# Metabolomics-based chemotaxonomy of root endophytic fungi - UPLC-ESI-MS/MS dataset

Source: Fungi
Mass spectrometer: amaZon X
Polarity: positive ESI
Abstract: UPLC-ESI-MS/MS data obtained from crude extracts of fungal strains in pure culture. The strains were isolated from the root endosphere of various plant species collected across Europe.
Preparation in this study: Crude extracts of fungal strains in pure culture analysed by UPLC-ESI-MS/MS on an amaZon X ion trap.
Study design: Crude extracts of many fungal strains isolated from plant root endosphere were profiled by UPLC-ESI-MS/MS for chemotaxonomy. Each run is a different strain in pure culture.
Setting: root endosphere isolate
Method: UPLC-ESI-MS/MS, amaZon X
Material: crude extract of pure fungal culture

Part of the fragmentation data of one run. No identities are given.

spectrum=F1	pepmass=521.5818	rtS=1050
#1 (165.0458,8)
#2 (167.0456,4)
#3 (177.0633,4)
#4 (201.1495,12)
#5 (203.2313,4)
#6 (245.0960,4)
#7 (337.1686,10)
#8 (367.2053,100)
#9 (368.1736,29)
#10 (385.1822,29)
#11 (386.1849,7)
#12 (503.2010,27)
#13 (504.1899,11)

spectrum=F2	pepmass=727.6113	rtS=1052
#1 (210.1569,16)
#2 (228.1615,8)
#3 (455.3102,4)
#4 (682.3389,100)
#5 (683.3283,30)

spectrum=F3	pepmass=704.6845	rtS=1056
#1 (232.1113,10)
#2 (350.1797,53)
#3 (351.1907,20)
#4 (368.2196,9)
#5 (477.2804,26)
#6 (478.2563,6)
#7 (577.2889,100)
#8 (578.2588,30)
#9 (579.2480,7)
#10 (683.7076,6)
#11 (684.5898,18)
#12 (685.5876,4)

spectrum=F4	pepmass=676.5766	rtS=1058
#1 (218.1335,14)
#2 (336.1556,55)
#3 (337.1528,15)
#4 (350.1670,43)
#5 (351.1887,10)
#6 (354.2041,13)
#7 (368.2404,10)
#8 (393.2404,5)
#9 (449.2526,16)
#10 (463.2322,25)
#11 (464.2111,7)
#12 (549.2882,61)
#13 (550.3083,19)
#14 (563.3004,100)
#15 (564.2594,40)
#16 (565.2742,8)
#17 (579.3997,6)
#18 (658.5845,5)
#19 (668.3267,8)

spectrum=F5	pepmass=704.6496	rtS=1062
#1 (232.1098,10)
#2 (350.1882,68)
#3 (351.1523,15)
#4 (368.2106,9)
#5 (477.2352,26)
#6 (478.2841,8)
#7 (563.5015,5)
#8 (577.2712,100)
#9 (578.2612,38)
#10 (579.2689,9)
#11 (666.6680,7)
#12 (684.6588,28)
#13 (685.6032,7)

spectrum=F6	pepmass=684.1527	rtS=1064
#1 (210.1657,13)
#2 (228.1747,4)
#3 (282.2530,5)
#4 (648.6235,9)
#5 (649.6118,5)
#6 (666.6297,100)
#7 (667.6042,47)

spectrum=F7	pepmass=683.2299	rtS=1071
#1 (210.1627,32)
#2 (228.1496,10)
#3 (555.2961,6)
#4 (648.6152,9)
#5 (666.6240,100)

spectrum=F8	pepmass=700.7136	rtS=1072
#1 (429.2574,4)
#2 (664.5905,12)
#3 (665.5991,7)
#4 (682.5972,100)
#5 (683.6039,49)

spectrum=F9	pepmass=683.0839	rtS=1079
#1 (210.1464,53)
#2 (211.2103,6)
#3 (228.1113,17)
#4 (282.2354,5)
#5 (455.2426,10)
#6 (555.2606,9)
#7 (556.3066,7)
#8 (648.5563,11)
#9 (654.3680,7)
#10 (666.5908,100)

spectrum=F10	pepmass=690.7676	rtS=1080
#1 (232.1142,7)
#2 (336.1620,22)
#3 (337.0970,7)
#4 (350.1734,54)
#5 (351.1838,18)
#6 (463.2526,21)
#7 (477.2471,15)
#8 (478.2183,7)
#9 (563.2670,100)
#10 (564.2958,27)
#11 (565.2401,9)
#12 (577.2604,46)
#13 (578.2566,18)
#14 (590.1345,41)
#15 (631.0719,24)
#16 (631.3619,8)
#17 (631.8610,7)
#18 (648.0687,21)
#19 (649.1232,16)
#20 (649.8977,8)
#21 (650.0907,7)
#22 (682.3379,11)

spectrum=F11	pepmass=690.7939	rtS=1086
#1 (295.1018,6)
#2 (336.0941,26)
#3 (337.1022,7)
#4 (350.1671,58)
#5 (351.1542,15)
#6 (421.3020,8)
#7 (463.1991,23)
#8 (478.2735,6)
#9 (563.2661,100)
#10 (564.2704,21)
#11 (565.2784,7)
#12 (577.2571,34)
#13 (578.2568,19)
#14 (590.1309,12)
#15 (591.1562,6)
#16 (630.4723,8)
#17 (631.1832,26)
#18 (648.0704,22)
#19 (668.3805,7)
#20 (679.5078,6)
#21 (682.3008,7)
#22 (683.4387,9)

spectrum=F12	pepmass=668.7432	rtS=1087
#1 (196.0975,25)
#2 (200.1417,7)
#3 (210.1368,100)
#4 (211.1588,18)
#5 (214.1177,18)
#6 (215.2426,8)
#7 (228.1208,42)
#8 (229.0892,8)
#9 (430.1723,23)
#10 (440.1505,6)
#11 (441.2063,18)
#12 (455.3320,11)
#13 (541.2585,30)
#14 (542.2031,6)
#15 (543.2639,4)
#16 (555.2350,9)
#17 (568.6530,9)
#18 (569.4456,6)
#19 (569.7188,7)
#20 (640.1998,9)
#21 (640.4875,5)
#22 (648.1517,6)

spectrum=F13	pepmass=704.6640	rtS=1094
#1 (232.1135,10)
#2 (233.1372,6)
#3 (350.1624,61)
#4 (351.2539,12)
#5 (368.1693,8)
#6 (477.2056,18)
#7 (478.2398,6)
#8 (577.2758,100)
#9 (578.2168,30)
#10 (579.2701,4)
#11 (682.4639,7)
#12 (684.6046,5)

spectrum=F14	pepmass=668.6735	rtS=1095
#1 (196.1386,21)
#2 (210.1429,100)
#3 (211.1636,18)
#4 (214.1253,16)
#5 (228.1117,30)
#6 (412.9544,6)
#7 (413.9520,6)
#8 (430.0891,11)
#9 (440.1945,8)
#10 (441.2334,23)
#11 (442.2491,12)
#12 (455.1335,12)
#13 (456.2107,5)
#14 (459.2072,6)
#15 (541.2501,39)
#16 (555.3022,8)
#17 (556.2389,6)
#18 (567.7335,10)
#19 (569.5088,18)
#20 (570.5756,17)
#21 (640.3636,18)
#22 (644.8556,6)

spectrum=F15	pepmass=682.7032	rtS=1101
#1 (200.1551,5)
#2 (210.1266,100)
#3 (211.1591,16)
#4 (228.1643,36)
#5 (229.2126,5)
#6 (455.2392,23)
#7 (456.2097,5)
#8 (473.0144,5)
#9 (555.2949,22)
#10 (556.3104,12)
#11 (660.5193,5)
#12 (666.6198,14)

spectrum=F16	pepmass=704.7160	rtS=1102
#1 (232.1288,11)
#2 (350.1725,65)
#3 (351.1805,11)
#4 (352.1780,5)
#5 (368.1956,13)
#6 (477.2628,29)
#7 (478.2487,10)
#8 (577.2348,100)
#9 (578.2444,36)
#10 (579.2126,6)
#11 (683.2396,4)

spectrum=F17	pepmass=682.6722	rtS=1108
#1 (200.1430,4)
#2 (210.1511,100)
#3 (211.0747,9)
#4 (228.1419,30)
#5 (229.1125,5)
#6 (455.2500,15)
#7 (456.2607,6)
#8 (473.2025,5)
#9 (555.2828,32)
#10 (556.2758,5)
#11 (653.9903,6)
#12 (655.0176,7)
#13 (666.5830,10)

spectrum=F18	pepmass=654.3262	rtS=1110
#1 (196.1930,65)
#2 (210.2119,99)
#3 (211.2365,18)
#4 (214.0904,94)
#5 (215.1429,17)
#6 (228.1172,44)
#7 (244.0981,67)
#8 (441.1550,54)
#9 (445.6914,28)
#10 (462.7146,21)
#11 (527.2795,33)
#12 (541.4313,38)
#13 (552.6225,56)
#14 (553.7031,100)
#15 (573.4348,17)
#16 (580.9313,29)
#17 (608.7393,17)
#18 (609.9434,17)
#19 (626.2018,43)
#20 (630.2888,19)
#21 (636.5436,18)
#22 (638.3032,23)

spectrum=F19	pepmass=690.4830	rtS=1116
#1 (232.1401,10)
#2 (336.1643,23)
#3 (337.1645,13)
#4 (350.2124,51)
#5 (351.0909,6)
#6 (368.1535,7)
#7 (463.2050,22)
#8 (477.2166,6)
#9 (563.2642,100)
#10 (564.2782,25)
#11 (565.2261,10)
#12 (577.2440,41)
#13 (578.3445,12)
#14 (579.2048,9)
#15 (596.8033,6)
#16 (598.9561,7)
#17 (612.6785,6)
#18 (631.3970,8)
#19 (648.0506,10)
#20 (677.1733,7)
#21 (682.2975,18)
#22 (683.3597,6)

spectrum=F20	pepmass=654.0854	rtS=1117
#1 (196.0932,100)
#2 (210.1246,92)
#3 (214.1608,38)
#4 (228.1844,37)
#5 (244.1502,59)
#6 (333.2093,17)
#7 (345.3030,13)
#8 (351.7719,12)
#9 (440.2053,71)
#10 (440.9950,28)
#11 (441.2831,19)
#12 (541.1824,69)
#13 (553.7518,16)
#14 (554.6912,23)
#15 (572.6538,12)
#16 (600.8037,14)
#17 (601.5392,24)
#18 (617.2451,26)
#19 (617.8354,21)
#20 (626.2853,14)
#21 (627.2191,32)
#22 (629.0231,12)

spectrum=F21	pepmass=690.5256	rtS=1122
#1 (232.0970,10)
#2 (250.3020,10)
#3 (336.1360,42)
#4 (350.1699,58)
#5 (351.1682,22)
#6 (368.1844,8)
#7 (463.2141,16)
#8 (491.1886,9)
#9 (492.7407,12)
#10 (563.2682,100)
#11 (564.1213,9)
#12 (577.3041,50)
#13 (578.3632,11)
#14 (579.1876,8)
#15 (596.9205,11)
#16 (615.0842,8)
#17 (648.0931,16)
#18 (668.2102,10)
#19 (671.7640,10)
#20 (682.2083,10)
#21 (682.4368,11)
#22 (683.3215,10)

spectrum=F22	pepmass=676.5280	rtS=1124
#1 (332.1357,18)
#2 (336.1988,43)
#3 (337.1122,11)
#4 (350.1101,20)
#5 (442.1678,11)
#6 (449.2741,20)
#7 (463.2620,28)
#8 (464.3717,15)
#9 (481.3175,11)
#10 (549.1956,31)
#11 (550.3378,29)
#12 (563.2684,100)
#13 (564.1943,30)
#14 (565.1934,11)
#15 (576.6616,13)
#16 (578.5845,12)
#17 (617.1158,14)
#18 (641.1057,12)
#19 (645.1783,14)
#20 (654.2156,10)
#21 (657.0877,12)
#22 (670.2907,10)

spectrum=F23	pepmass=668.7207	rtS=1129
#1 (195.9368,9)
#2 (196.2047,17)
#3 (200.0531,13)
#4 (210.1199,100)
#5 (211.1431,16)
#6 (214.0740,19)
#7 (228.1763,33)
#8 (440.1552,7)
#9 (441.3251,39)
#10 (455.3582,8)
#11 (510.4715,7)
#12 (541.2126,23)
#13 (541.3470,6)
#14 (542.1816,12)
#15 (555.2344,14)
#16 (556.3938,7)
#17 (569.5812,6)
#18 (596.6789,5)
#19 (604.0161,7)
#20 (637.1783,6)
#21 (640.3194,18)
#22 (642.2102,6)

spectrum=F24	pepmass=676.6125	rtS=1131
#1 (192.1157,18)
#2 (332.1701,17)
#3 (333.1653,23)
#4 (335.0541,22)
#5 (336.1455,66)
#6 (430.0223,18)
#7 (449.2547,40)
#8 (450.2745,46)
#9 (549.1215,47)
#10 (550.2065,17)
#11 (552.1155,17)
#12 (557.2095,18)
#13 (563.2092,100)
#14 (564.3147,20)
#15 (631.0531,22)
#16 (631.9813,29)
#17 (650.7098,20)
#18 (654.8826,20)
#19 (655.4919,17)
#20 (667.3969,18)
#21 (668.2332,32)
#22 (670.1470,34)

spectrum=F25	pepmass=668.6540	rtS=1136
#1 (196.0726,32)
#2 (200.1588,14)
#3 (210.1337,100)
#4 (211.1986,7)
#5 (214.1047,14)
#6 (228.0970,34)
#7 (229.1769,7)
#8 (429.8728,12)
#9 (441.2210,28)
#10 (442.1289,7)
#11 (459.0002,8)
#12 (473.1724,7)
#13 (541.2802,20)
#14 (555.3065,10)
#15 (569.7191,9)
#16 (593.9184,9)
#17 (622.4459,10)
#18 (623.0541,7)
#19 (640.2748,20)
#20 (641.4097,13)
#21 (642.2607,7)
#22 (663.6573,8)

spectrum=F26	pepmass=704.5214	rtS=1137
#1 (232.1340,10)
#2 (350.1655,45)
#3 (351.1675,12)
#4 (368.1836,15)
#5 (477.1581,25)
#6 (477.3417,9)
#7 (495.2180,5)
#8 (515.3362,5)
#9 (575.2407,5)
#10 (577.2728,100)
#11 (578.2390,33)
#12 (595.8624,6)
#13 (657.1098,7)
#14 (676.3043,5)
#15 (682.1481,5)
#16 (682.3080,5)
#17 (692.3039,4)

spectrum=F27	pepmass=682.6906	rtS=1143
#1 (210.1300,100)
#2 (211.0878,6)
#3 (228.1550,36)
#4 (445.0266,5)
#5 (455.1459,9)
#6 (456.2020,7)
#7 (457.2628,6)
#8 (469.3968,4)
#9 (555.2336,41)
#10 (556.2303,21)
#11 (654.3076,13)
#12 (669.1407,9)

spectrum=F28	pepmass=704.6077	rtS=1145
#1 (232.0535,21)
#2 (350.2047,62)
#3 (351.1171,19)
#4 (449.0542,25)
#5 (489.0849,30)
#6 (577.2587,100)
#7 (578.2108,23)
#8 (579.2192,79)
#9 (593.1782,31)
#10 (593.7429,24)
#11 (594.8356,42)
#12 (595.9266,13)
#13 (613.5536,11)
#14 (657.4008,27)
#15 (661.6777,24)
#16 (681.7411,56)
#17 (682.3249,21)
#18 (683.2386,12)
#19 (684.2407,61)

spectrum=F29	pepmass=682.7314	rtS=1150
#1 (200.1060,8)
#2 (210.1409,100)
#3 (211.1406,8)
#4 (228.0815,25)
#5 (228.2001,7)
#6 (455.2137,11)
#7 (456.2245,9)
#8 (555.2251,17)
#9 (556.2614,8)
#10 (654.0906,6)
#11 (654.2401,4)

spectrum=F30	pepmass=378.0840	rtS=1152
#1 (115.1302,23)
#2 (119.1156,22)
#3 (151.0842,13)
#4 (155.1470,14)
#5 (157.1182,68)
#6 (159.1348,58)
#7 (169.1265,23)
#8 (171.0708,61)
#9 (172.1288,14)
#10 (173.0876,18)
#11 (185.0800,41)
#12 (186.1946,33)
#13 (197.0919,24)
#14 (239.1993,14)
#15 (251.1336,51)
#16 (252.1766,14)
#17 (253.1424,100)
#18 (279.1470,20)
#19 (293.2531,27)
#20 (295.2643,47)
#21 (309.2603,14)
#22 (358.1467,23)

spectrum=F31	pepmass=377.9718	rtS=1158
#1 (136.1471,11)
#2 (157.0812,23)
#3 (159.0881,70)
#4 (169.0463,12)
#5 (171.0253,46)
#6 (185.0798,21)
#7 (194.0531,10)
#8 (195.1449,15)
#9 (197.1044,20)
#10 (199.1474,33)
#11 (211.1397,17)
#12 (237.1157,11)
#13 (250.0845,6)
#14 (251.0400,22)
#15 (253.1377,100)
#16 (257.3027,7)
#17 (282.2407,12)
#18 (283.2720,9)
#19 (295.2113,30)
#20 (311.2094,13)
#21 (351.1157,10)
#22 (358.0528,10)

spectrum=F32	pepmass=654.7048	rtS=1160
#1 (196.0551,100)
#2 (197.2090,6)
#3 (210.1046,96)
#4 (214.2426,43)
#5 (215.1475,7)
#6 (228.1088,20)
#7 (269.0842,4)
#8 (327.9990,6)
#9 (399.0842,15)
#10 (441.0843,14)
#11 (442.2127,19)
#12 (445.0559,14)
#13 (527.1255,16)
#14 (527.3720,10)
#15 (541.2572,48)
#16 (613.1785,21)
#17 (626.2184,21)
#18 (627.2387,4)
#19 (636.3464,6)
#20 (637.2715,7)

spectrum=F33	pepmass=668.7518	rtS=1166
#1 (195.9023,51)
#2 (196.1393,59)
#3 (200.0535,20)
#4 (210.0352,100)
#5 (210.1693,16)
#6 (211.0945,34)
#7 (214.1209,43)
#8 (228.1431,29)
#9 (229.0382,59)
#10 (314.1470,9)
#11 (428.2606,5)
#12 (441.2106,33)
#13 (442.1466,6)
#14 (455.2730,10)
#15 (459.1160,37)
#16 (474.2477,17)
#17 (541.1426,20)
#18 (541.3316,32)
#19 (542.3230,23)
#20 (640.2933,8)
#21 (643.8657,12)
#22 (654.3030,6)

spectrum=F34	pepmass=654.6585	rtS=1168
#1 (196.1274,100)
#2 (210.1610,37)
#3 (214.0710,24)
#4 (314.0840,7)
#5 (328.1779,19)
#6 (427.2417,5)
#7 (431.0232,41)
#8 (441.0887,4)
#9 (446.1763,6)
#10 (459.1817,27)
#11 (525.6780,17)
#12 (527.1786,28)
#13 (528.3985,5)
#14 (541.1505,60)
#15 (542.1973,40)
#16 (609.7090,13)
#17 (612.4282,8)
#18 (637.0579,41)

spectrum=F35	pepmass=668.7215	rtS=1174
#1 (196.0849,8)
#2 (197.1460,9)
#3 (200.1452,5)
#4 (210.0628,100)
#5 (214.0405,16)
#6 (215.2405,26)
#7 (228.1142,28)
#8 (441.1342,35)
#9 (455.2411,25)
#10 (461.3028,13)
#11 (476.2141,22)
#12 (527.5216,8)
#13 (541.2085,7)
#14 (541.4318,9)
#15 (554.9592,21)
#16 (556.3968,45)
#17 (642.3969,24)
#18 (652.1786,28)

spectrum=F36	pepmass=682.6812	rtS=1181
#1 (200.1060,34)
#2 (201.2406,15)
#3 (210.2140,100)
#4 (228.1907,73)
#5 (230.1456,6)
#6 (455.1920,48)
#7 (456.2290,58)
#8 (473.2721,22)
#9 (555.1578,27)
#10 (636.4921,27)
#11 (636.7490,16)
#12 (653.8655,11)
#13 (654.3721,9)

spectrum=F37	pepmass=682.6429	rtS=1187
#1 (199.9591,8)
#2 (210.0642,100)
#3 (211.1571,24)
#4 (228.1391,32)
#5 (426.8342,4)
#6 (456.2714,6)
#7 (555.1863,42)
#8 (555.9621,12)
#9 (593.5382,7)
#10 (654.2793,7)
#11 (655.7260,9)
#12 (669.2418,4)

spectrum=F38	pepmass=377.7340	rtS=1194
#1 (128.0282,17)
#2 (143.0217,13)
#3 (149.1596,9)
#4 (157.1413,33)
#5 (159.1257,100)
#6 (161.1157,30)
#7 (169.1632,18)
#8 (171.0555,29)
#9 (173.1155,25)
#10 (191.1465,8)
#11 (197.2092,10)
#12 (211.2406,14)
#13 (251.1357,22)
#14 (252.2411,14)
#15 (253.1387,66)
#16 (266.3344,15)
#17 (279.1164,14)
#18 (281.2405,8)
#19 (283.1977,19)
#20 (293.1711,14)
#21 (309.2305,11)
#22 (364.2408,15)

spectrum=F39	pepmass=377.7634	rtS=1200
#1 (119.0733,20)
#2 (131.0532,14)
#3 (133.1465,9)
#4 (157.0680,61)
#5 (159.0993,100)
#6 (171.1388,58)
#7 (172.1378,27)
#8 (173.1929,8)
#9 (185.1396,48)
#10 (194.9749,28)
#11 (197.1362,35)
#12 (211.1105,21)
#13 (213.2086,8)
#14 (237.0726,15)
#15 (251.1065,12)
#16 (253.0074,27)
#17 (253.2121,48)
#18 (266.8656,19)
#19 (283.1951,35)
#20 (293.2768,32)
#21 (295.2344,45)
#22 (323.1787,38)

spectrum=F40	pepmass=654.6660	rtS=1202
#1 (185.9984,12)
#2 (196.1777,100)
#3 (197.0835,16)
#4 (200.0283,17)
#5 (210.0744,74)
#6 (214.0925,68)
#7 (228.1488,46)
#8 (228.2389,12)
#9 (229.1602,24)
#10 (313.7009,12)
#11 (441.2569,64)
#12 (444.8712,16)
#13 (527.3352,34)
#14 (541.2697,62)
#15 (542.1901,37)
#16 (543.3662,18)
#17 (554.5120,17)
#18 (594.7576,41)
#19 (609.6780,12)
#20 (626.4189,49)
#21 (627.2749,12)
#22 (635.9293,20)

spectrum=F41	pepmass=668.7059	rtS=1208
#1 (196.0688,24)
#2 (197.0458,7)
#3 (200.1076,6)
#4 (210.1157,100)
#5 (211.0395,11)
#6 (214.0545,9)
#7 (228.0962,37)
#8 (329.2162,5)
#9 (428.1452,4)
#10 (441.2687,10)
#11 (541.2488,12)
#12 (542.3391,5)
#13 (555.2213,9)
#14 (557.1919,4)
#15 (640.2748,12)
#16 (641.3639,4)

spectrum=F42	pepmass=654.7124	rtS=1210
#1 (182.0218,11)
#2 (196.0907,50)
#3 (197.1200,13)
#4 (210.1652,100)
#5 (214.1063,12)
#6 (215.0320,9)
#7 (228.1486,30)
#8 (427.1624,15)
#9 (430.9913,5)
#10 (441.1820,16)
#11 (442.2285,9)
#12 (444.8670,5)
#13 (487.9283,6)
#14 (527.0293,6)
#15 (527.8667,4)
#16 (528.2975,7)
#17 (541.1535,11)
#18 (542.2661,11)
#19 (594.5565,6)
#20 (610.6780,6)
#21 (626.3345,15)
#22 (638.2964,7)
